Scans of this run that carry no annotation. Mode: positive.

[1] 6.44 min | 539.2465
#mz	Abund
64.914	0.03
82.919	0.03
163.075	0.04
203.068	0.05
221.079	0.09
239.088	0.09
255.084	0.07
257.100	0.06
363.105	0.63
386.256	0.03
419.167	0.08
437.178	1.00
460.003	0.04
465.173	0.10
509.022	0.04
531.242	0.03
539.245	0.30

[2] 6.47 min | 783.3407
#mz	Abund
76.895	0.03
114.130	0.03
270.240	0.03
550.233	0.06
551.243	0.26
642.241	0.04
709.269	0.27
717.921	0.04
747.433	0.08
783.338	1.00

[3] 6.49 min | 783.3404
#mz	Abund
81.047	0.03
96.926	0.03
347.330	0.03
376.869	0.03
468.072	0.03
551.248	0.22
553.270	0.03
709.261	0.14
713.114	0.04
783.339	1.00

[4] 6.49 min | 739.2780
#mz	Abund
217.928	0.04
320.341	0.04
490.948	0.05
593.256	0.75
739.277	1.00

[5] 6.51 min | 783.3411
#mz	Abund
76.893	0.05
128.915	0.06
172.143	0.06
253.794	0.06
551.245	0.37
709.266	0.24
783.339	1.00

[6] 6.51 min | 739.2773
#mz	Abund
58.907	0.06
63.051	0.05
85.065	0.09
99.999	0.06
118.073	0.06
125.119	0.06
133.065	0.08
151.905	0.06
163.075	0.23
164.079	0.09
264.325	0.07
265.143	0.34
266.147	0.21
366.276	0.07
593.255	0.46
739.276	1.00

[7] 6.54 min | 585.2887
#mz	Abund
163.075	0.03
181.011	0.03
181.086	0.01
183.026	0.03
203.067	0.05
205.083	0.01
221.078	0.03
255.083	0.01
319.151	0.02
345.094	0.03
363.105	1.00
395.132	0.02
437.181	0.05
465.138	0.02
469.204	0.31
479.188	0.24
585.288	0.16

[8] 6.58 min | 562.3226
#mz	Abund
107.086	0.10
108.948	0.06
114.067	0.06
135.080	0.22
163.075	0.29
181.086	1.00
213.993	0.08
226.144	0.29
340.963	0.08
423.229	0.08
457.838	0.08

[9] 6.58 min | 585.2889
#mz	Abund
77.908	0.02
82.922	0.02
163.076	0.03
183.027	0.05
205.083	0.03
210.113	0.02
221.078	0.06
271.115	0.03
303.104	0.07
313.035	0.02
363.104	1.00
395.170	0.03
426.837	0.02
437.179	0.08
469.205	0.20
479.188	0.36
483.185	0.13
523.361	0.02
558.643	0.02
585.290	0.23

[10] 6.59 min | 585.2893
#mz	Abund
80.966	0.02
82.917	0.02
135.080	0.02
163.075	0.03
181.086	0.04
183.026	0.04
203.068	0.03
221.078	0.06
285.355	0.02
301.094	0.02
363.105	1.00
395.128	0.03
437.177	0.07
469.204	0.22
479.189	0.45
483.182	0.07
554.845	0.02
585.289	0.24

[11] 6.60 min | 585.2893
#mz	Abund
163.075	0.08
182.883	0.05
239.932	0.06
326.320	0.06
363.104	1.00
469.203	0.20
479.190	0.48
483.186	0.12
585.283	0.22

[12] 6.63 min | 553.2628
#mz	Abund
52.949	0.02
139.944	0.03
221.079	0.05
239.088	0.03
255.084	0.17
257.099	0.10
269.100	0.04
275.928	0.03
437.178	1.00
451.196	0.28
553.259	0.36

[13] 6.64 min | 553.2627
#mz	Abund
163.076	0.03
181.011	0.02
203.068	0.03
221.078	0.05
239.089	0.03
255.084	0.15
257.099	0.12
363.105	0.05
419.169	0.01
437.178	1.00
451.195	0.07
553.262	0.23

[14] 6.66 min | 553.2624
#mz	Abund
163.075	0.02
181.085	0.02
203.068	0.02
221.078	0.05
239.089	0.04
255.084	0.14
257.099	0.13
363.104	0.04
437.178	1.00
451.148	0.01
451.193	0.04
553.262	0.27

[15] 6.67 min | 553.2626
#mz	Abund
61.073	0.01
82.914	0.02
151.866	0.01
163.075	0.02
181.010	0.02
203.068	0.03
221.078	0.09
239.089	0.03
255.084	0.13
257.100	0.13
269.064	0.02
271.079	0.03
271.783	0.01
348.753	0.01
354.829	0.01
363.104	0.06
365.158	0.07
433.148	0.02
437.178	1.00
451.156	0.66
524.353	0.02
553.267	0.27

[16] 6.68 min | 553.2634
#mz	Abund
163.075	0.02
181.085	0.01
203.068	0.02
205.083	0.01
221.078	0.02
269.065	0.03
271.079	0.04
365.157	0.10
433.147	0.01
437.178	0.04
451.157	1.00

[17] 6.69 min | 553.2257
#mz	Abund
163.075	0.01
181.086	0.01
203.067	0.01
221.078	0.03
269.062	0.03
271.079	0.05
365.157	0.10
437.176	0.02
451.156	1.00
553.221	0.14

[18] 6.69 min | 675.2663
#mz	Abund
63.952	0.02
109.127	0.02
167.949	0.02
176.063	0.02
380.299	0.02
394.052	0.02
429.769	0.02
479.010	0.02
643.240	0.09
644.247	0.13
657.253	0.10
675.266	1.00

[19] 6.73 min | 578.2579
#mz	Abund
72.074	0.05
82.908	0.05
150.089	0.07
181.085	0.06
191.091	0.16
221.078	0.98
234.110	0.50
323.147	0.30
372.178	1.00
432.200	0.24
474.244	0.15
476.188	0.28
534.267	0.12
578.255	0.12

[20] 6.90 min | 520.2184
#mz	Abund
91.040	0.01
104.107	0.02
182.034	0.01
184.074	0.05
191.038	0.02
227.050	0.03
242.054	0.02
263.034	0.02
263.060	0.20
272.065	0.01
277.138	0.05
323.082	0.02
335.081	0.02
335.258	0.05
343.368	0.01
344.086	0.13
358.164	0.28
358.666	0.05
423.081	0.02
439.190	0.19
439.692	0.03
520.217	1.00

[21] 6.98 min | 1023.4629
#mz	Abund
135.145	0.06
167.863	0.05
269.818	0.05
438.800	0.06
549.150	0.07
580.099	0.06
746.241	0.09
1023.462	1.00

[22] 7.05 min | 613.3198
#mz	Abund
52.918	0.04
63.075	0.05
66.011	0.04
68.079	0.04
121.115	0.05
131.067	0.05
177.942	0.04
221.078	0.12
239.088	0.08
255.083	0.10
257.098	0.06
311.145	0.11
313.159	0.07
335.111	0.31
419.170	0.07
437.177	0.48
464.041	0.06
493.241	0.62
511.252	1.00
546.314	0.05
595.313	0.06
613.321	0.37

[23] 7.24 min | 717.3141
#mz	Abund
97.004	0.01
189.879	0.01
201.227	0.01
416.956	0.02
616.213	0.02
619.241	0.08
643.239	0.17
644.248	0.14
645.255	0.04
699.298	0.09
717.312	1.00

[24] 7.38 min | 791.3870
#mz	Abund
79.963	0.05
82.927	0.08
157.065	0.06
190.246	0.07
238.280	0.07
436.250	0.07
604.683	0.07
718.319	0.11
791.385	1.00

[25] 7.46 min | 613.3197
#mz	Abund
81.070	0.01
163.075	0.01
181.011	0.04
183.026	0.04
203.068	0.05
205.083	0.02
221.078	0.04
255.084	0.02
305.137	0.02
335.257	0.01
345.094	0.02
363.105	1.00
437.178	0.07
465.173	0.27
511.251	0.20
613.320	0.10

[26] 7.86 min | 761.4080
#mz	Abund
184.073	1.00
185.077	0.16
221.079	0.05
351.141	0.04
353.157	0.04
391.172	0.05
421.148	0.05
451.193	0.04
459.236	0.05
477.248	0.07
479.264	0.04
523.214	0.07
533.235	0.17
571.290	0.05
573.268	0.18
613.299	0.12
635.304	0.10
641.327	0.11
659.340	0.21
675.328	0.09
715.365	0.14
761.409	0.09

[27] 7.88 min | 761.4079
#mz	Abund
184.073	1.00
185.077	0.15
221.079	0.12
351.141	0.08
421.145	0.08
459.234	0.11
477.252	0.12
491.226	0.09
523.213	0.17
531.255	0.16
533.232	0.10
549.265	0.08
571.289	0.14
573.263	0.16
589.299	0.07
613.298	0.23
634.332	0.07
641.330	0.22
659.339	0.34
675.336	0.12
715.367	0.20
761.408	0.14

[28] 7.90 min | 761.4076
#mz	Abund
86.097	0.03
184.073	1.00
185.077	0.13
186.078	0.03
242.974	0.02
351.141	0.08
353.156	0.06
360.151	0.02
391.172	0.02
459.235	0.03
477.249	0.02
533.236	0.33
561.267	0.02
573.268	0.16
613.297	0.04
635.303	0.21
641.329	0.08
659.342	0.08
675.335	0.11
715.366	0.06
747.592	0.02
761.407	0.07

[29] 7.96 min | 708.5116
#mz	Abund
56.078	0.02
57.071	0.02
107.999	0.03
168.065	0.03
178.188	0.03
294.159	0.03
375.734	0.03
439.204	0.12
444.456	0.04
495.265	1.00
551.328	0.96
607.391	0.93
607.492	0.04
663.453	0.58

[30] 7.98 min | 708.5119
#mz	Abund
100.113	0.03
177.051	0.03
382.007	0.03
439.204	0.12
495.266	0.97
503.478	0.03
551.329	1.00
601.562	0.03
606.326	0.03
607.391	0.91
663.452	0.58
674.173	0.04

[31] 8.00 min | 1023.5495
#mz	Abund
347.095	0.23
363.092	0.14
627.265	0.23
667.295	0.15
695.322	0.20
713.332	0.24
755.348	0.22
787.372	0.46
809.395	0.16
811.385	0.15
827.402	0.23
851.401	0.46
867.427	0.22
879.449	0.25
891.432	0.55
897.443	0.37
907.461	0.21
919.470	0.45
931.467	0.37
937.479	0.89
959.499	0.30
977.507	1.00

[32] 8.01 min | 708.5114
#mz	Abund
57.071	0.02
82.909	0.03
304.933	0.02
383.121	0.02
439.204	0.12
445.448	0.03
470.334	0.03
495.266	0.85
495.336	0.05
551.328	1.00
607.391	0.90
663.454	0.61

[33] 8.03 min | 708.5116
#mz	Abund
73.069	0.02
82.920	0.03
91.925	0.03
283.045	0.02
377.908	0.03
439.203	0.09
495.194	0.05
495.266	0.96
551.328	1.00
552.335	0.03
607.391	0.90
663.347	0.04
663.454	0.59

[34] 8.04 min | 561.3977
#mz	Abund
109.101	0.01
131.107	0.02
177.088	1.00
193.120	0.10
207.099	0.47
211.907	0.01
223.130	0.33
253.114	0.02
253.141	0.36
269.172	0.02
283.151	0.07
295.189	0.08
299.182	0.01
325.199	0.03
337.234	0.06
367.245	0.12
378.960	0.01
385.256	0.02
413.287	0.13
554.663	0.02

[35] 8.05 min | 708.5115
#mz	Abund
51.060	0.02
57.071	0.02
58.985	0.02
77.942	0.02
84.118	0.02
112.116	0.02
228.133	0.03
280.830	0.03
373.456	0.03
439.205	0.12
495.266	0.90
495.336	0.05
551.328	1.00
607.391	0.88
663.453	0.54

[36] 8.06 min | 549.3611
#mz	Abund
59.050	0.03
131.107	0.06
163.073	0.38
177.088	1.00
179.104	0.12
184.073	0.02
193.120	0.09
207.099	0.90
209.115	0.12
223.130	0.53
239.125	0.31
251.125	0.03
253.141	0.73
255.155	0.04
269.136	0.16
283.152	0.11
285.167	0.04
297.168	0.02
315.177	0.08
325.198	0.04
355.210	0.03
369.224	0.05

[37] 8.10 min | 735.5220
#mz	Abund
57.071	0.01
59.050	0.04
131.107	0.07
177.088	0.80
179.105	0.02
184.073	0.02
193.120	0.69
207.099	0.22
209.151	0.03
223.130	1.00
235.130	0.01
239.161	0.05
253.141	0.33
267.156	0.04
269.172	0.22
293.172	0.02
297.167	0.02
309.203	0.03
339.213	0.03
369.225	0.01

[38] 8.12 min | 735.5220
#mz	Abund
57.071	0.01
59.050	0.05
131.107	0.06
133.086	0.01
177.088	0.85
179.104	0.02
184.073	0.01
193.120	0.72
207.099	0.22
209.150	0.03
223.130	1.00
239.161	0.07
251.125	0.02
253.141	0.30
267.156	0.03
269.172	0.20
297.167	0.01
307.188	0.02
309.205	0.02
339.212	0.02
357.223	0.01
369.226	0.02

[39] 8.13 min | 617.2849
#mz	Abund
59.050	0.08
75.045	0.02
131.107	0.06
146.982	0.02
177.088	1.00
179.104	0.02
193.120	0.72
207.099	0.21
221.055	0.03
223.130	0.79
239.161	0.02
251.125	0.02
253.140	0.25
267.156	0.02
269.172	0.12
277.118	0.12
381.168	0.01
443.123	0.04
499.187	0.03
517.193	0.03
561.223	0.04
617.284	0.96

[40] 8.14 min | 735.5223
#mz	Abund
59.050	0.04
131.107	0.06
177.088	0.83
179.104	0.02
193.120	0.72
207.099	0.22
209.151	0.03
223.130	1.00
237.146	0.01
239.161	0.06
251.125	0.02
253.141	0.29
267.156	0.03
269.172	0.17
297.167	0.02
307.188	0.01
309.203	0.03
339.213	0.03
353.231	0.01
357.224	0.01
369.224	0.02
455.298	0.01

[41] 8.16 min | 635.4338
#mz	Abund
59.050	0.04
131.107	0.07
163.073	0.25
177.088	1.00
179.104	0.27
193.120	0.35
207.099	0.42
209.114	0.11
223.130	0.87
239.125	0.14
251.125	0.04
253.114	0.03
253.141	0.40
255.156	0.05
269.135	0.03
269.172	0.04
285.166	0.04
293.172	0.03
297.166	0.03
325.198	0.05
337.199	0.02
369.225	0.06

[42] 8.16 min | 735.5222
#mz	Abund
59.050	0.04
131.107	0.05
177.088	0.73
179.104	0.01
193.120	0.67
207.099	0.22
209.151	0.04
223.130	1.00
239.161	0.07
251.125	0.02
253.141	0.23
267.156	0.03
269.172	0.14
297.166	0.02
309.204	0.03
339.214	0.03
357.225	0.01
369.222	0.02
455.298	0.01

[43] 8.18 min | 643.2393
#mz	Abund
50.990	0.02
62.979	0.02
97.120	0.02
138.984	0.02
177.088	0.06
193.119	0.03
331.188	0.03
337.233	0.05
413.265	0.03
417.370	0.02
490.385	0.03
495.164	0.03
496.168	0.30
555.223	0.29
583.219	0.76
584.226	0.07
611.212	0.04
615.245	0.07
623.538	0.03
643.241	1.00

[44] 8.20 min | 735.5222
#mz	Abund
59.050	0.04
131.106	0.05
177.088	0.78
179.104	0.02
184.074	0.02
193.120	0.73
207.099	0.20
209.151	0.04
223.130	1.00
239.161	0.05
253.140	0.18
267.156	0.03
269.172	0.13
297.169	0.02
309.203	0.02
337.198	0.01
339.214	0.02
349.677	0.01
357.224	0.01
369.225	0.01
455.297	0.01
528.674	0.01

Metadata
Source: Valeriana officinalis
Mass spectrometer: Orbitrap Fusion
Study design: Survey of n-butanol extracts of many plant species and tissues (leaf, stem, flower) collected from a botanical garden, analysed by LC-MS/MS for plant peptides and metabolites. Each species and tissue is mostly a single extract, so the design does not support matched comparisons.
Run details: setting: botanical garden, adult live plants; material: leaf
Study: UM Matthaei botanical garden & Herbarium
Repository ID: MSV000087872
